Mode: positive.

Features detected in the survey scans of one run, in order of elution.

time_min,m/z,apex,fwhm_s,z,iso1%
4.19,578.218,1.7e4,2,-,-
4.19,992.112,1.6e4,2,-,-
4.19,679.413,1.5e4,3,3,105
4.19,585.787,1.5e4,2,-,-
4.19,584.788,1.5e4,2,-,-
4.19,588.929,1.4e4,2,-,-
4.20,587.651,5.0e4,3,-,-
4.20,593.944,5.0e4,3,-,-
4.20,682.421,4.7e4,3,3,76
4.20,586.945,4.3e4,3,1,55
4.20,689.103,4.3e4,3,-,-
4.20,689.758,4.0e4,3,3,65
4.20,593.095,3.9e4,2,-,-
4.20,688.934,3.5e4,3,3,96
4.20,593.657,3.1e4,2,-,-
4.20,593.234,3.0e4,3,-,-
4.20,588.220,2.9e4,2,-,-
4.20,588.363,2.8e4,2,-,-
4.20,594.652,2.8e4,2,-,-
4.20,594.509,2.6e4,2,-,-
4.20,824.103,2.6e4,2,-,-
4.20,815.301,2.6e4,2,-,-
4.20,823.312,2.6e4,3,-,-
4.20,814.708,2.5e4,2,1,71
4.20,590.798,2.3e4,2,-,-
4.20,592.949,2.2e4,2,-,-
4.20,594.225,2.2e4,2,-,-
4.20,588.504,2.1e4,2,-,-
4.20,824.303,2.1e4,2,-,-
4.20,823.513,2.0e4,2,-,-
4.20,574.648,2.0e4,1,-,-
4.20,586.656,1.9e4,2,-,-
4.20,824.503,1.8e4,2,-,-
4.20,686.262,1.7e4,3,-,-
4.20,584.937,1.7e4,2,-,-
4.20,596.948,1.6e4,2,-,-
4.20,597.656,1.5e4,2,-,-
4.20,588.786,1.5e4,2,-,-
4.20,591.507,1.5e4,2,-,-
4.20,584.369,1.4e4,2,-,-
4.20,690.422,1.3e4,2,3,165
4.20,814.904,1.3e4,2,-,-
4.20,683.748,1.2e4,2,-,-
4.20,814.107,1.2e4,2,-,-
4.20,600.088,3.9e4,2,-,-
4.20,594.086,3.4e4,2,-,-
4.20,599.524,3.3e4,2,-,-
4.20,696.271,3.3e4,2,3,87
4.20,696.437,3.2e4,3,3,63
4.20,606.523,3.2e4,2,-,-
4.20,600.373,3.2e4,2,-,-
4.20,605.956,3.0e4,2,-,-
4.20,599.948,2.8e4,2,-,-
4.20,697.096,2.7e4,3,3,89
4.20,599.668,2.6e4,2,-,-
4.20,600.943,2.6e4,2,-,-
4.20,594.794,2.5e4,2,-,-
4.20,823.110,2.5e4,2,-,-
4.20,832.118,2.5e4,2,-,-
4.20,833.110,2.2e4,2,-,-
4.20,831.917,2.2e4,2,-,-
4.20,696.932,2.1e4,2,3,173
4.20,600.657,2.1e4,2,-,-
4.20,606.808,1.9e4,2,-,-
4.20,599.810,1.9e4,2,-,-
4.20,832.909,1.9e4,2,-,-
4.20,597.797,1.8e4,2,-,-
4.20,832.321,1.7e4,2,-,-
4.20,697.929,1.7e4,2,-,-
4.20,600.517,1.7e4,2,-,-
4.20,590.946,1.6e4,2,-,-
4.20,601.084,1.6e4,2,-,-
4.20,585.073,1.6e4,1,-,-
4.20,823.905,1.6e4,2,-,-
4.20,603.798,1.5e4,2,-,-
4.20,594.934,1.4e4,2,-,-
4.20,607.373,1.4e4,2,-,-
4.20,593.519,1.4e4,2,-,-
4.20,823.716,1.4e4,1,-,-
4.20,693.762,1.4e4,2,-,-
4.20,696.109,1.3e4,2,-,-
4.20,597.097,1.2e4,2,-,-
4.20,601.647,1.2e4,2,-,-
4.20,113.964,1.1e4,84,-,-
4.20,609.669,1.1e4,2,-,-
4.21,600.231,3.9e4,2,-,-
4.21,605.812,3.6e4,2,-,-
4.21,606.378,3.4e4,2,-,-
4.21,606.664,3.2e4,2,-,-
4.21,703.775,2.9e4,2,2,59
4.21,605.670,2.8e4,2,-,-
4.21,600.799,2.7e4,3,1,41
4.21,599.381,2.6e4,2,-,-
4.21,703.615,2.5e4,2,3,88
4.21,704.433,2.5e4,2,3,80
4.21,704.602,2.5e4,2,-,-
4.21,689.593,2.4e4,3,3,149
4.21,711.115,2.3e4,2,-,-
4.21,606.236,2.1e4,2,-,-
4.21,607.231,2.0e4,2,-,-
4.21,613.376,2.0e4,2,-,-
4.21,840.923,2.0e4,2,-,-
4.21,711.941,1.9e4,2,-,-
4.21,607.087,1.8e4,2,-,-
4.21,606.950,1.7e4,2,-,-
4.21,849.525,1.6e4,3,1,82
4.21,841.912,1.6e4,2,-,-
4.21,841.714,1.5e4,2,-,-
4.21,613.236,1.5e4,2,-,-
4.21,704.114,1.5e4,2,-,-
4.21,841.126,1.4e4,2,-,-
4.21,832.713,1.4e4,2,-,-
4.21,850.719,1.3e4,2,-,-
4.21,255.942,1.3e4,2,-,-
4.21,842.112,1.2e4,2,-,-
4.21,603.377,1.2e4,2,-,-
4.21,603.523,1.1e4,2,-,-
4.21,607.653,1.1e4,2,-,-
4.21,605.528,1.0e4,2,-,-
4.21,712.600,1.0e4,2,-,-
4.21,841.324,9.8e3,2,-,-
4.21,710.779,8.7e3,2,-,-
4.21,612.810,3.4e4,3,1,32
4.21,612.668,3.2e4,3,-,-
4.21,611.958,2.9e4,2,-,-
4.21,618.963,2.6e4,2,-,-
4.21,612.952,2.6e4,2,-,-
4.21,612.109,2.5e4,2,-,-
4.21,612.525,2.1e4,2,-,-
4.21,612.251,1.9e4,3,-,-
4.21,613.519,1.9e4,2,-,-
4.21,710.948,1.9e4,2,3,91
4.21,618.536,1.8e4,2,-,-
4.21,625.386,1.8e4,2,-,-
4.21,718.451,1.8e4,2,2,68
4.21,619.240,1.7e4,2,-,-
4.21,618.815,1.7e4,2,-,-
4.21,618.251,1.7e4,2,-,-
4.21,718.283,1.6e4,2,3,99
4.21,849.931,1.6e4,2,-,-
4.21,606.104,1.6e4,2,-,-
4.21,624.540,1.6e4,2,-,-
4.21,849.729,1.5e4,2,-,-
4.21,615.960,1.5e4,2,-,-
4.21,705.431,1.3e4,2,-,-
4.21,611.816,1.3e4,2,-,-
4.21,618.678,1.3e4,2,-,-
4.21,712.773,1.3e4,2,-,-
4.21,625.112,1.3e4,2,-,-
4.21,619.383,1.3e4,2,-,-
4.21,725.626,1.2e4,2,3,80
4.21,858.531,1.2e4,2,-,-
4.21,619.526,1.2e4,2,-,-
4.21,858.331,1.1e4,2,-,-
4.21,718.784,1.1e4,2,3,158
4.21,615.813,1.1e4,2,-,-
4.21,704.936,1.0e4,2,3,155
4.21,607.795,9.9e3,1,-,-
4.21,727.442,9.8e3,2,-,-
4.21,850.920,9.6e3,2,-,-
4.22,618.393,2.0e4,2,-,-
4.22,619.810,1.9e4,2,-,-
4.22,625.247,1.8e4,2,-,-
4.22,630.972,1.6e4,2,-,-
4.22,625.531,1.5e4,2,-,-
4.22,725.790,1.4e4,2,2,75
4.22,630.828,1.4e4,2,-,-
4.22,619.951,1.4e4,2,-,-
4.22,631.534,1.3e4,2,-,-
4.22,619.667,1.3e4,2,-,-
4.22,625.957,1.3e4,2,-,-
4.22,624.969,1.2e4,2,-,-
4.22,733.786,1.1e4,2,3,67
4.22,625.671,1.1e4,2,-,-
4.22,858.734,1.0e4,2,-,-
4.22,867.339,1.0e4,2,-,-
4.22,711.444,9.0e3,2,3,203
4.22,732.963,8.3e3,2,3,104
4.22,612.391,8.2e3,2,-,-
4.22,720.105,8.2e3,1,-,-
4.22,618.114,8.2e3,2,-,-
4.22,868.131,8.1e3,2,-,-
4.22,471.183,7.8e3,2,-,-
4.22,868.533,7.7e3,1,-,-
4.22,726.118,7.4e3,2,3,178
4.23,624.680,1.9e4,2,-,-
4.23,631.826,1.6e4,3,-,-
4.23,631.680,1.5e4,2,-,-
4.23,637.974,1.2e4,2,-,-
4.23,631.118,1.2e4,2,-,-
4.23,637.827,1.1e4,2,-,-
4.23,733.952,1.1e4,2,-,-
4.23,733.131,1.1e4,2,-,-
4.23,637.260,9.2e3,2,-,-
4.23,631.967,8.8e3,2,-,-
4.23,637.122,8.7e3,2,-,-
4.23,632.248,7.6e3,2,-,-
4.23,741.291,7.2e3,2,-,-
4.23,638.677,6.7e3,2,-,-
4.23,884.952,6.5e3,2,-,-
